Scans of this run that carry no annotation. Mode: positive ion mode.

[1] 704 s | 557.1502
strong (>30%): 557.152
medium (5-30%): 240.918 280.911 298.320 312.880 322.879 330.894 382.835 554.401

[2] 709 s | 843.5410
strong (>30%): 843.543
weak (<5%): 175.113 191.143 277.165 278.900 347.090 348.089 405.138 409.253 423.790 466.543 497.315 511.839 591.874 643.374 644.367 681.485 706.315 706.435 706.535 710.555 738.482 738.534 776.509 779.564 780.559 786.517 799.465 826.537 829.779 836.794 841.053 841.391 841.489 841.610 841.947

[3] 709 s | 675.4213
strong (>30%): 675.420
medium (5-30%): 419.198 537.486 640.439 672.513

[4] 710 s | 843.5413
strong (>30%): 843.543
medium (5-30%): 779.579
weak (<5%): 208.152 245.061 283.025 347.085 405.136 406.134 461.245 469.296 478.221 497.327 498.302 603.298 643.360 649.926 681.503 682.491 706.435 707.438 709.457 737.557 762.494 780.566 780.622 783.740 798.847 802.516 807.143 807.589 823.291 840.563 841.329 841.441 841.605

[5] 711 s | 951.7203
strong (>30%): 657.504 658.502 949.722 951.723
medium (5-30%): 226.953 321.238 335.231 656.490 669.485 843.552 887.635 947.684

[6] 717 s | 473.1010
strong (>30%): 172.118 471.104 473.101
medium (5-30%): 116.054 128.146 172.149 173.114 268.025 286.037 395.161 433.337 435.367 470.915 470.952 471.186

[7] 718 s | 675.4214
strong (>30%): 675.423
weak (<5%): 263.121 299.247 419.174 537.480 541.353 641.489 673.480

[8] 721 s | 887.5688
strong (>30%): 887.571
medium (5-30%): 105.073 226.959 237.172 298.055 473.110 485.849 631.327 659.343 660.339 660.377 779.579 780.561 883.631 883.700 884.654 884.695 885.708
weak (<5%): 632.337 661.351 885.527

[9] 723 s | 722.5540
strong (>30%): 722.555
medium (5-30%): 184.073 185.074 185.987 186.085 313.271 358.205 361.227 540.482 578.525 579.788 588.787 655.480 685.430 686.458 719.552 720.011 720.547
weak (<5%): 125.001 353.229 460.825 564.489 577.532 589.484 683.233 685.531 705.521 719.476 720.528 720.567

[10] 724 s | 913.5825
strong (>30%): 913.586
medium (5-30%): 226.951 300.894 301.221 631.327 632.326 685.377 685.476 779.556 780.567 782.575 887.889 910.706 911.727
weak (<5%): 183.070 184.893 279.220 313.265 319.229 337.233 466.527 497.301 523.326 615.494 617.499 641.497 645.328 653.472 687.362 777.519 895.900 899.110 909.692 910.301 910.477 911.855

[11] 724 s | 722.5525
strong (>30%): 722.552
medium (5-30%): 184.075 185.082 201.195 265.251 353.224 561.498 577.526 579.509 591.491 685.444 719.539 720.555
weak (<5%): 469.261 718.529

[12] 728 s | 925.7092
strong (>30%): 922.004
medium (5-30%): 857.537 888.652 922.610 923.010 923.081 923.645 923.684 924.003 924.090 925.702
weak (<5%): 539.333

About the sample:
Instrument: maXis
Preparation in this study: Tooth scrapings extracted with 2:1:1 methanol-acetonitrile-water, sonicated, dried, redissolved in 80% methanol; UPLC Kinetex C18, maXis Q-TOF, positive ESI, m/z 50-2000, data-dependent MS/MS.
This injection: method: C18 reversed-phase UPLC, maXis Q-TOF, positive ESI; time: day 14 (visit 2); clinical group: chronic periodontitis
Project: Periodontitis
